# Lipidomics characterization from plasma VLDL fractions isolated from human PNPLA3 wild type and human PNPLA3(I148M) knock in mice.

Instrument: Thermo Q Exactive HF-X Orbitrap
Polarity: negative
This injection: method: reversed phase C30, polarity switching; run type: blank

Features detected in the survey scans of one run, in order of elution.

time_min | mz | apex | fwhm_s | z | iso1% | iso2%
0.97 | 454.7999 | 1.3e5 | 12 | - | - | -
0.97 | 444.7709 | 1.2e5 | 9 | - | - | -
0.97 | 409.1085 | 1.1e5 | 4 | - | - | -
0.97 | 232.7640 | 9.9e4 | 5 | - | - | -
0.97 | 447.8315 | 8.9e4 | 14 | - | - | -
0.97 | 208.0725 | 8.7e4 | 65 | - | - | -
0.98 | 448.7660 | 1.3e5 | 5 | - | - | -
0.98 | 246.8526 | 1.0e5 | 8 | - | - | -
1.00 | 604.8520 | 1.6e5 | 16 | - | - | -
1.00 | 574.8849 | 1.5e5 | 22 | - | - | -
1.00 | 588.9004 | 1.5e5 | 20 | - | - | -
1.00 | 205.8392 | 1.4e5 | 7 | - | - | -
1.00 | 207.8364 | 1.2e5 | 4 | - | - | -
1.00 | 540.8581 | 1.1e5 | 13 | - | - | -
1.00 | 248.8503 | 9.8e4 | 5 | - | - | -
1.00 | 458.8948 | 9.2e4 | 32 | - | - | -
1.00 | 248.8283 | 8.5e4 | 35 | - | - | -
1.01 | 1833.9382 | 2.9e5 | 5 | 1 | 47 | -
1.01 | 1333.9710 | 2.4e5 | 4 | - | - | -
1.01 | 446.7685 | 2.3e5 | 7 | - | - | -
1.01 | 570.8905 | 2.3e5 | 16 | - | - | -
1.01 | 224.8033 | 2.2e5 | 45 | - | - | -
1.01 | 520.9126 | 1.9e5 | 13 | - | - | -
1.01 | 394.9276 | 1.7e5 | 6 | - | - | -
1.01 | 506.8971 | 1.6e5 | 7 | - | - | -
1.01 | 226.8008 | 1.5e5 | 42 | - | - | -
1.01 | 1005.9748 | 1.5e5 | 8 | - | - | -
1.01 | 536.9296 | 1.2e5 | 16 | - | - | -
1.01 | 306.1060 | 1.1e5 | 26 | - | - | -
1.01 | 355.8378 | 1.1e5 | 11 | - | - | -
1.01 | 1605.9356 | 9.5e4 | 5 | - | - | -
1.03 | 1933.9312 | 2.0e5 | 5 | - | - | -
1.03 | 794.9518 | 1.7e5 | 16 | - | - | -
1.03 | 227.7933 | 1.1e5 | 19 | - | - | -
1.03 | 224.8538 | 1.1e5 | 10 | - | - | -
1.03 | 472.9360 | 1.1e5 | 106 | - | - | -
1.06 | 249.0017 | 1.7e5 | 8 | - | - | -
1.07 | 246.9057 | 1.3e5 | 13 | - | - | -
1.09 | 244.9081 | 1.8e5 | 8 | - | - | -
1.09 | 446.9063 | 1.2e5 | 24 | - | - | -
1.09 | 384.9357 | 8.9e4 | 27 | - | - | -
1.09 | 594.9641 | 8.3e4 | 18 | - | - | -
1.10 | 249.9640 | 8.9e4 | 8 | - | - | -
1.12 | 248.9402 | 2.4e5 | 12 | - | - | -
1.12 | 239.0925 | 2.2e5 | 10 | - | - | -
1.12 | 744.9541 | 9.5e4 | 35 | - | - | -
1.13 | 251.0960 | 9.0e4 | 8 | - | - | -
1.16 | 211.0972 | 2.5e5 | 9 | - | - | -
1.16 | 329.1084 | 1.6e5 | 17 | - | - | -
1.18 | 1305.9544 | 2.7e5 | 6 | 1 | 33 | -
1.19 | 295.0647 | 1.3e5 | 10 | - | - | -
1.19 | 1005.9737 | 1.3e5 | 6 | - | - | -
1.19 | 358.1068 | 1.2e5 | 15 | - | - | -
1.21 | 272.8989 | 8.6e4 | 10 | - | - | -
1.22 | 224.8532 | 1.1e5 | 5 | - | - | -
1.24 | 258.1352 | 1.7e5 | 8 | - | - | -
1.24 | 250.1597 | 8.2e4 | 27 | - | - | -
1.25 | 248.9445 | 2.0e5 | 9 | - | - | -
1.28 | 213.0556 | 1.1e5 | 16 | - | - | -
1.28 | 250.9808 | 9.0e4 | 36 | - | - | -
1.30 | 225.0717 | 2.0e5 | 9 | - | - | -
1.30 | 224.8565 | 1.2e5 | 38 | - | - | -
1.31 | 201.1129 | 1.9e5 | 8 | - | - | -
1.36 | 309.1713 | 2.4e5 | 9 | - | - | -
1.37 | 239.1291 | 1.1e5 | 12 | - | - | -
1.39 | 333.0772 | 1.3e5 | 10 | - | - | -
1.39 | 215.0510 | 8.3e4 | 14 | - | - | -
1.40 | 304.9144 | 9.5e4 | 89 | - | - | -
1.42 | 249.0020 | 2.4e5 | 24 | - | - | -
1.42 | 221.1544 | 1.4e5 | 9 | - | - | -
1.43 | 236.1054 | 2.0e5 | 11 | - | - | -
1.43 | 492.8556 | 9.8e4 | 4 | - | - | -
1.45 | 248.9492 | 1.9e5 | 6 | - | - | -
1.45 | 523.1017 | 1.7e5 | 8 | - | - | -
1.46 | 409.1088 | 2.0e5 | 9 | - | - | -
1.46 | 224.8527 | 1.0e5 | 9 | - | - | -
1.48 | 248.9057 | 2.7e5 | 4 | - | - | -
1.48 | 500.9065 | 8.2e4 | 57 | - | - | -
1.49 | 232.7641 | 9.7e4 | 5 | - | - | -
1.51 | 317.0824 | 1.0e5 | 13 | - | - | -
1.51 | 282.0984 | 9.2e4 | 11 | - | - | -
1.57 | 335.0516 | 9.4e4 | 70 | - | - | -
1.58 | 437.8029 | 1.1e5 | 18 | - | - | -
1.58 | 1734.9461 | 8.4e4 | 9 | - | - | -
1.60 | 316.9484 | 8.5e4 | 42 | - | - | -
1.61 | 265.1575 | 2.5e5 | 13 | - | - | -
1.61 | 269.9169 | 9.8e4 | 73 | - | - | -
1.63 | 267.9193 | 1.1e5 | 71 | - | - | -
1.64 | 248.9416 | 2.3e5 | 30 | - | - | -
1.64 | 250.9808 | 1.0e5 | 22 | - | - | -
1.66 | 380.9312 | 1.5e5 | 104 | - | - | -
1.66 | 289.0875 | 1.1e5 | 8 | - | - | -
1.66 | 222.8782 | 1.0e5 | 7 | - | - | -
1.66 | 445.8337 | 9.5e4 | 66 | - | - | -
1.66 | 458.7955 | 8.9e4 | 13 | - | - | -
1.67 | 401.0882 | 2.8e5 | 7 | 1 | 25 | -
1.67 | 209.0453 | 2.6e5 | 5 | - | - | -
1.67 | 313.0721 | 1.6e5 | 8 | - | - | -
1.67 | 505.1148 | 1.1e5 | 27 | - | - | -
1.70 | 232.9319 | 8.3e4 | 23 | - | - | -
